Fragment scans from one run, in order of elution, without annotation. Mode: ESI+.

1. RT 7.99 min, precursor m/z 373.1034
strong (>30%): 130.0653 190.0715
medium (5-30%): 208.0822 220.0354 252.0737 303.1366 347.1267
weak (<5%): 124.9811 158.0607 188.0568 206.0674 234.0635 321.1469 345.1105

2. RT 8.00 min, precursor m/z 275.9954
strong (>30%): 130.0653
medium (5-30%): 132.0810 158.0612 190.0714 201.9965 204.0122 208.0819 218.0666
weak (<5%): 105.0039 131.0692 172.0617 220.0067 236.0779 244.0467

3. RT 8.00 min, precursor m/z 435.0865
strong (>30%): 250.0388
medium (5-30%): 188.0396 203.0037 206.0508 232.0300 268.0513 316.0682
weak (<5%): 148.1589 236.0739 248.8889 268.0377 301.1215 387.0495

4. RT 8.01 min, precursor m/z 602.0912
strong (>30%): 445.0390 602.0918
weak (<5%): 122.0437 137.9602 200.0780 220.0356 268.1907 269.9819 383.0457 407.8415 427.0351 481.2660 588.1511

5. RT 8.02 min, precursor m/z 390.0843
strong (>30%): 188.0384 206.0490 232.0281 250.0388 268.0494
medium (5-30%): 189.0416 207.0525 224.0596 251.0422 264.0545 269.0526
weak (<5%): 214.0177 220.0644 233.0314

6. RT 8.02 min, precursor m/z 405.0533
strong (>30%): 130.0653
medium (5-30%): 188.0169 190.0714 201.9965 204.0107 208.0818 303.1344 315.0579 317.0735 321.1478 347.1240 365.1377
weak (<5%): 313.0443 373.1051

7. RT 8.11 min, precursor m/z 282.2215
strong (>30%): 134.0966 282.2217
medium (5-30%): 103.0877 211.1373 238.9581 266.1318

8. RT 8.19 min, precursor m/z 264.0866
strong (>30%): 146.0602
medium (5-30%): 84.9603 132.0455 190.0498
weak (<5%): 147.0647 193.1572

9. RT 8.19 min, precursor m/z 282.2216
strong (>30%): 134.0966 282.2217
medium (5-30%): 60.9764 184.0810 237.7674
weak (<5%): 198.2366 257.7248

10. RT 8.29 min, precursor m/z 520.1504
strong (>30%): 174.0551 271.0869 299.0816 300.0898
medium (5-30%): 85.1073 245.1089 268.3112 278.7498 283.3391 313.0984 354.1225 428.0390

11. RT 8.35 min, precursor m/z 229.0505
strong (>30%): 201.0660
weak (<5%): 115.0951 131.1171 172.1412

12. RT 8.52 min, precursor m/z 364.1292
strong (>30%): 163.0343 263.0868 318.0874
medium (5-30%): 123.0425 164.0388 171.0565 175.0518 264.0922 290.0954
weak (<5%): 101.0604 199.0510 275.0824 291.0793 319.0737

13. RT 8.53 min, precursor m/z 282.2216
strong (>30%): 134.0967 282.2216
medium (5-30%): 84.9603 114.9619 211.1368 255.9134
weak (<5%): 65.0474 117.8340

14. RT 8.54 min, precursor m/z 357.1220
strong (>30%): 157.0174 175.0279 257.0697
medium (5-30%): 193.0384 201.0436 275.0804
weak (<5%): 176.0312 189.0434 239.0596

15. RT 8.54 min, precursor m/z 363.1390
strong (>30%): 163.0343 263.0868
medium (5-30%): 123.0419 318.0906 363.1427
weak (<5%): 90.9772 135.0751 145.0248 238.0398 245.0773 264.0919 275.0829 290.0945 335.0908

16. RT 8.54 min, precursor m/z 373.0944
strong (>30%): 172.9897 191.0003
medium (5-30%): 90.9479 128.9999 213.9923 273.0423
weak (<5%): 108.9584 154.9792 187.0053 205.0157 227.0003 242.0235 255.0317 327.0528

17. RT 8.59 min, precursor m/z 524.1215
strong (>30%): 322.0710
medium (5-30%): 323.0774
weak (<5%): 67.0957 70.9443 363.3377 372.0052 383.1111 451.8515

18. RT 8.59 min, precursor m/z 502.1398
strong (>30%): 271.0866 299.0815 300.0890
medium (5-30%): 272.0930 274.9544
weak (<5%): 67.0562 78.0029 83.9882 105.9045 129.1065 137.1427 292.9649 403.8007 465.2199

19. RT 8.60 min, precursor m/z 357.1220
strong (>30%): 157.0174 175.0278 257.0696
medium (5-30%): 189.0442 193.0385 201.0445 275.0813
weak (<5%): 90.9772 118.0527 159.8508 162.9167 202.8670 277.8049

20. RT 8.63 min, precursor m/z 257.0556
strong (>30%): 229.0608 257.0558
medium (5-30%): 230.0451
weak (<5%): 56.9395 200.1769 211.0511

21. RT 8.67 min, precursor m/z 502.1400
strong (>30%): 271.0872 299.0840 300.0910
medium (5-30%): 77.8840 160.8971 269.9509 279.9448 380.8791

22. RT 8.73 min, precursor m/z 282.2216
strong (>30%): 134.0975 282.2218
medium (5-30%): 114.9623
weak (<5%): 221.8763

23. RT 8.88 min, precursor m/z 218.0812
strong (>30%): 190.0500
medium (5-30%): 84.9602 210.2649
weak (<5%): 116.0504 121.8375 144.0450 172.0403

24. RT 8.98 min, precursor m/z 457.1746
strong (>30%): 157.0173 175.0279 257.0697 275.0804 357.1223
medium (5-30%): 193.0384
weak (<5%): 189.0434 201.0434 239.0588 258.0732 276.0836 289.0957 339.1119 358.1250

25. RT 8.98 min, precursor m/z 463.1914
strong (>30%): 163.0343 263.0867 363.1391
medium (5-30%): 264.0898 463.1918
weak (<5%): 123.0417 145.0236 217.0450 245.0762 345.1285 364.1423

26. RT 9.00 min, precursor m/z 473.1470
strong (>30%): 172.9897 191.0002 273.0420
medium (5-30%): 242.0256 255.0331 291.0523 327.0551 355.0862
weak (<5%): 187.0064 205.0175 213.9935 260.0353 274.0472 347.2797

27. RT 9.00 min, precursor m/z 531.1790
strong (>30%): 263.0866 363.1387 463.1916
medium (5-30%): 163.0352 212.9836 313.0364 364.1452 464.1981
weak (<5%): 87.1152 100.9897 247.9119 266.7513 371.3579 528.6165

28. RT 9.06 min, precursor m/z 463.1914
strong (>30%): 163.0342 263.0869 363.1390
medium (5-30%): 78.1111 90.0350 106.1251 145.8543 188.9463 209.8241 222.1710 359.3439 405.0710 463.1943

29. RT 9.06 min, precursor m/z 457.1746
strong (>30%): 157.0185 175.0292 257.0697 275.0800
medium (5-30%): 72.1065 184.2018 304.9697 338.9731 357.1252 374.2328

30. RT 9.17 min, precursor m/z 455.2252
strong (>30%): 455.2250
medium (5-30%): 67.0969 120.9533 179.7862 190.0732 197.2447 315.9993 355.1750 417.9690
weak (<5%): 90.9675

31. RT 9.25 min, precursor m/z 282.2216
strong (>30%): 134.0966 250.1780 282.2217
medium (5-30%): 211.1371
weak (<5%): 114.9621 195.8580 240.1665 251.1819

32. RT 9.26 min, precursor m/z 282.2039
strong (>30%): 250.1779
medium (5-30%): 134.0967 251.1825
weak (<5%): 57.0664 72.0129 187.0357 200.0905 211.1368

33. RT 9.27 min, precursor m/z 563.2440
strong (>30%): 163.0343 263.0868 363.1393 463.1915 563.2444
medium (5-30%): 245.0762 345.1292 364.1417 464.1954
weak (<5%): 88.0027 123.0418 264.0895 317.0980 445.1777

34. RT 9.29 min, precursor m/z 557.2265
strong (>30%): 257.0697 275.0803 357.1221
medium (5-30%): 157.0185 175.0279 457.1783
weak (<5%): 116.8366 193.0393 278.0460 339.1133 358.1287 430.8109 476.3318 511.6040

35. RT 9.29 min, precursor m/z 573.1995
strong (>30%): 172.9897 191.0002 273.0423
medium (5-30%): 90.9774 218.8107 260.0366 290.0465 291.0542 327.0543 340.3271 355.0866 373.0981 433.4060
weak (<5%): 123.0915

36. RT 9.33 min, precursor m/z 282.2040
strong (>30%): 250.1779
medium (5-30%): 134.0967 251.1835
weak (<5%): 52.9498 65.0378 86.9003 90.8888 114.9622 183.9753 187.1378 197.2227 263.3056

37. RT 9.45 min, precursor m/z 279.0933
strong (>30%): 149.0235 219.0571 279.0934
medium (5-30%): 80.9487 84.9603 158.9291 176.9398 201.0466
weak (<5%): 61.9261 66.9877 80.9462 130.0266 186.9240 220.0619

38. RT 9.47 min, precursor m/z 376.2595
strong (>30%): 302.1864 376.2597
medium (5-30%): 209.1286 275.1776 292.2021 293.1861
weak (<5%): 143.8121 210.1138 218.1300 219.1141 232.9296 294.1910 303.1910 358.2505

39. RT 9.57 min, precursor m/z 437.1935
strong (>30%): 437.1935
weak (<5%): 59.9403 65.0935 67.0196 71.0878 176.9275 189.1124 211.2578 271.2527 299.2968 303.1216 312.9701 347.1522

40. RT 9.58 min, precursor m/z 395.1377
strong (>30%): 311.0831 349.1330 367.1459
medium (5-30%): 85.0957 111.9756 112.9292 125.9769 180.1183 279.9927 283.2935 293.0718 323.1553 338.7732

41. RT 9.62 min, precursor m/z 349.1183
strong (>30%): 275.0816 303.0765
medium (5-30%): 184.0393 247.0868 276.0853 302.0683 304.0842
weak (<5%): 174.0546 186.0549 202.0497 274.0742 293.0913 320.0789 349.1176

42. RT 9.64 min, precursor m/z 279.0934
strong (>30%): 149.0234 219.0570 279.0934
medium (5-30%): 80.9485 84.9600 158.9278 176.9395 201.0463 204.9351 232.9293
weak (<5%): 68.8925 137.0093 174.8850 233.0750

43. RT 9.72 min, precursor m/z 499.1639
strong (>30%): 90.9774 98.9756 124.9920 143.0017 158.9643 161.0123 185.0123 251.0594 259.0645 277.0748 453.1577
medium (5-30%): 233.0490 295.0874 471.1730

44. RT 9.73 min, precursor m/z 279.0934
strong (>30%): 149.0235 219.0570 279.0934
medium (5-30%): 80.9485 84.9604 158.9289 176.9398 201.0464 204.9343 232.9297
weak (<5%): 153.0764 186.9234 222.8953 247.0472

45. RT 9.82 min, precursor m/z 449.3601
strong (>30%): 309.2056 449.3640
medium (5-30%): 58.0256 68.0686 90.9772 113.1202 147.1161 180.0350 187.9150 210.0831 289.2325 360.4213 398.2773 415.8850

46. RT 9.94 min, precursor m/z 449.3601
strong (>30%): 449.3599
medium (5-30%): 57.0609 63.0425 71.8761 89.0295 90.9772 102.8843 118.1454 131.8236

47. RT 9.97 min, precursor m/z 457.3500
strong (>30%): 457.3498
medium (5-30%): 90.9774
weak (<5%): 72.0275 77.0825 107.0621 120.1170 169.1149 206.8319 230.2349 409.9076

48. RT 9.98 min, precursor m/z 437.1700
strong (>30%): 437.1718
medium (5-30%): 87.0888 90.9774 124.0707 174.9427 175.2176 303.1226 344.9472

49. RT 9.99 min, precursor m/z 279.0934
strong (>30%): 149.0235 158.9279 219.0570 279.0933
medium (5-30%): 80.9485 84.9605 176.9397 186.9243 201.0464 204.9346 232.9299 236.1734
weak (<5%): 57.9575 214.9205

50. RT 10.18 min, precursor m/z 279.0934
strong (>30%): 149.0234 158.9279 219.0571 279.0935
medium (5-30%): 80.9484 84.9604 176.9391 186.9235 201.0481 204.9345 232.9296 263.1665
weak (<5%): 90.9023 270.7855

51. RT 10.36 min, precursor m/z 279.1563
strong (>30%): 149.0235 219.0572
medium (5-30%): 80.9486 84.9600 158.9281 176.9398 186.9234 201.0483 204.9347
weak (<5%): 181.1251 187.0522 214.9190 232.9299 252.7217

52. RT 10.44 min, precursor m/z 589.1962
strong (>30%): 589.1968
medium (5-30%): 90.9774 220.9359
weak (<5%): 51.9008 93.8986 404.3121 487.7841

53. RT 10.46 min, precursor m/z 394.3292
strong (>30%): 53.0168 55.9977 67.0904 192.1266 267.8750 308.7411 370.8514

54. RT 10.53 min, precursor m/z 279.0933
strong (>30%): 84.9600 149.0235 158.9279 219.0571 279.0932
medium (5-30%): 80.9486 176.9397 186.9241 201.0482 204.9339 232.9299
weak (<5%): 90.9778 166.1665 194.9500

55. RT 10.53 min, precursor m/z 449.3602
strong (>30%): 309.2037 449.3603
weak (<5%): 90.9775 102.0362 169.0482 179.0150 183.9535 191.0863 267.9808 293.0618 310.2090 324.8590 364.8685 385.6598

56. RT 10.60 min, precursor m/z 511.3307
strong (>30%): 185.0123 203.0229 343.1794
medium (5-30%): 90.9768 217.0388 221.0334 325.1687 344.1823 357.1943 361.1898
weak (<5%): 159.0329 199.0275 220.9357 238.9073

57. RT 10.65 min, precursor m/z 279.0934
strong (>30%): 84.9604 149.0235 158.9279 219.0570 279.0934
medium (5-30%): 80.9484 176.9397 186.9243 201.0480 204.9341 232.9290
weak (<5%): 78.9279 101.1383 148.9092

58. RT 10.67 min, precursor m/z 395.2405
strong (>30%): 134.0971 149.0277 172.0082 250.2217 329.1177

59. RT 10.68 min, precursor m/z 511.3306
strong (>30%): 185.0122 203.0228 343.1793
medium (5-30%): 90.9769 217.0385 221.0334 325.1687 344.1828 361.1881
weak (<5%): 167.0017 204.0262 220.9346 294.8803 357.1942

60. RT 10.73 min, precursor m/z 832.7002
strong (>30%): 288.9222 360.3239 406.3293
medium (5-30%): 90.9775 220.9366 361.3297
weak (<5%): 55.9365 157.9801 158.9648 407.3349 449.3633 510.2799 527.2652 632.3561

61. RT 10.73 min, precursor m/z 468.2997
strong (>30%): 376.2891 394.2996
medium (5-30%): 395.3032 422.2945
weak (<5%): 54.0456 103.1366 137.0537 211.0025 233.2203 303.9902 342.1341 377.2954 408.3165

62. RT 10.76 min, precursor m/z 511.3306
strong (>30%): 185.0122 203.0228 343.1794
medium (5-30%): 90.9769 217.0382 221.0335 325.1690 344.1823 357.1945 361.1895
weak (<5%): 141.0225 167.0019 220.9346 326.8884

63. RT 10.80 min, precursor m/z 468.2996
strong (>30%): 376.2892 394.2993
medium (5-30%): 395.3054 422.2942
weak (<5%): 59.0512 82.9600 172.2042 211.2249 404.2949 446.9382

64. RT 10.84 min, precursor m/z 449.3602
strong (>30%): 309.2038 449.3604
medium (5-30%): 90.9774
weak (<5%): 164.9237 229.0145 307.1028 310.2089 382.3499

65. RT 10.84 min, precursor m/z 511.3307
strong (>30%): 185.0122 203.0228 343.1794
medium (5-30%): 90.9774 221.0348 325.1695 361.1916
weak (<5%): 93.9859 220.9360 228.9879 239.9467 376.0869

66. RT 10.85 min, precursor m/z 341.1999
strong (>30%): 90.9775 313.2050
medium (5-30%): 59.0078 114.0441 248.9083 295.1963 326.0971

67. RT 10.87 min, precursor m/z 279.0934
strong (>30%): 84.9599 149.0235 176.9386 219.0571 279.0932
medium (5-30%): 80.9485 158.9279 186.9234 201.0463 204.9349 214.9193 232.9288
weak (<5%): 100.0222 132.8552

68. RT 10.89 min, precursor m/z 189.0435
strong (>30%): 84.9604
medium (5-30%): 92.9502 102.9710
weak (<5%): 137.9225

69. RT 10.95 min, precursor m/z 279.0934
strong (>30%): 84.9600 149.0235 158.9280 219.0570 279.0935
medium (5-30%): 80.9461 80.9481 176.9398 186.9243 201.0480 204.9348 214.9188 232.9295
weak (<5%): 102.9710

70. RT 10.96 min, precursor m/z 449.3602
strong (>30%): 309.2038 449.3602
medium (5-30%): 90.9774
weak (<5%): 145.1085 371.9692

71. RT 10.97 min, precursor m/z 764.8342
strong (>30%): 220.9348 288.9221
medium (5-30%): 90.9774 158.9649
weak (<5%): 55.9922 70.9709 206.9137 260.2025 352.3059 439.3974 487.3117 625.8197 632.5513 720.1766

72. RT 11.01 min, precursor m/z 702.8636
strong (>30%): 90.9774 158.9643 226.9515
medium (5-30%): 100.0246 220.9362 288.9245 419.7186 617.1249
weak (<5%): 90.8880 107.9777 136.1567 225.9380 384.9849 476.0727

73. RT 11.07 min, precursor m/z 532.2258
strong (>30%): 358.3084
medium (5-30%): 95.0864 319.3029 334.0016 359.3134 360.3267 376.3212 426.9630 486.4876
weak (<5%): 80.0742 127.1304 183.2261 268.1573 339.2015

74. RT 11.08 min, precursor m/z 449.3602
strong (>30%): 309.2040 449.3603
medium (5-30%): 90.9774
weak (<5%): 137.9556 196.7834 213.9542 214.2586 312.3507 431.6660

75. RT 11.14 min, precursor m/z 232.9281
strong (>30%): 173.5199
medium (5-30%): 84.9600 169.5637 173.5294
weak (<5%): 52.1823 79.3014 84.6396 106.3266 118.5714 119.2612 136.5192 166.2928 194.1548 222.4399

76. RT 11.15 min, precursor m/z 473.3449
strong (>30%): 473.3453
weak (<5%): 90.9773 191.0248 301.8780 333.2223 343.1340 385.9250

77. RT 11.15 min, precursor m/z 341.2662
strong (>30%): 90.9775 341.2667
medium (5-30%): 80.9485 88.0763 102.0922

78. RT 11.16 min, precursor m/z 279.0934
strong (>30%): 84.9604 149.0235 158.9279 176.9383 219.0571 279.0934
medium (5-30%): 80.9485 173.0530 186.9243 201.0481 204.9335 214.9188 220.0617 232.9300

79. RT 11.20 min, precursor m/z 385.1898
strong (>30%): 217.0383
medium (5-30%): 185.0136 199.0294 203.0241 235.0491
weak (<5%): 111.1175 121.1023 183.1741 209.0305 231.0556 234.9759 329.7438 375.1716

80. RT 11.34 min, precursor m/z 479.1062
strong (>30%): 343.1316
medium (5-30%): 90.9772
weak (<5%): 265.9791 344.1374 367.8987

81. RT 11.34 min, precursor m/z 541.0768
strong (>30%): 343.1315
medium (5-30%): 90.9772 344.1380
weak (<5%): 71.0580 117.9714

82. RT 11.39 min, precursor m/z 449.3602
strong (>30%): 309.2039 449.3604
medium (5-30%): 90.9775
weak (<5%): 67.0933 74.9294 118.0128 123.0935 158.9656 178.1096 195.8967 207.8776 215.8449 310.2088 406.3257

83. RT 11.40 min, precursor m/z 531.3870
strong (>30%): 531.3874
weak (<5%): 51.9320 59.0426 340.8037 416.2027

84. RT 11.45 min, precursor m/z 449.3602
strong (>30%): 309.2039 449.3604
medium (5-30%): 90.9774
weak (<5%): 125.9237 176.9237 201.7819 255.0822 283.6950 309.9413 314.6800

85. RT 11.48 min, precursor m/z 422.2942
strong (>30%): 376.2890 394.2997
medium (5-30%): 84.9588 374.2740 377.2925 392.2841 395.3027
weak (<5%): 84.9621 394.3297 408.3149 412.3110

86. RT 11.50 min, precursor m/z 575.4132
strong (>30%): 575.4135
weak (<5%): 63.9344 68.0808 90.9773 127.9506 232.8204 352.8312

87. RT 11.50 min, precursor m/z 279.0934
strong (>30%): 84.9604 149.0235 158.9279 219.0571 279.0933
medium (5-30%): 80.9486 176.9387 186.9242 201.0479 203.9038 204.9349 214.9188 232.9298
weak (<5%): 194.9506

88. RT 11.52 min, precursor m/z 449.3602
strong (>30%): 449.3603
medium (5-30%): 90.9775 309.2036
weak (<5%): 63.0187 103.8920 127.0567 195.0439 195.7759 202.7600 272.0655 303.1319 308.1446 310.2084 352.0208

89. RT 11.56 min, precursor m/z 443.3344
strong (>30%): 443.3348
medium (5-30%): 90.9769
weak (<5%): 89.0256 274.9984

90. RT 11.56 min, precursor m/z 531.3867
strong (>30%): 531.3875
weak (<5%): 64.0629 84.0406 90.9776 107.0157 128.0150 276.2011 321.0386 374.0206 398.0065

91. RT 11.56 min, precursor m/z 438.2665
strong (>30%): 186.0226 378.3216 396.3327 406.3206 408.2568 410.2725
medium (5-30%): 57.0213 90.9774 139.8178 160.0068 172.0064 316.9159 410.3512 424.3308

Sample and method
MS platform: Thermo Fusion
Material: metabolite standards
Run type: standard
Study: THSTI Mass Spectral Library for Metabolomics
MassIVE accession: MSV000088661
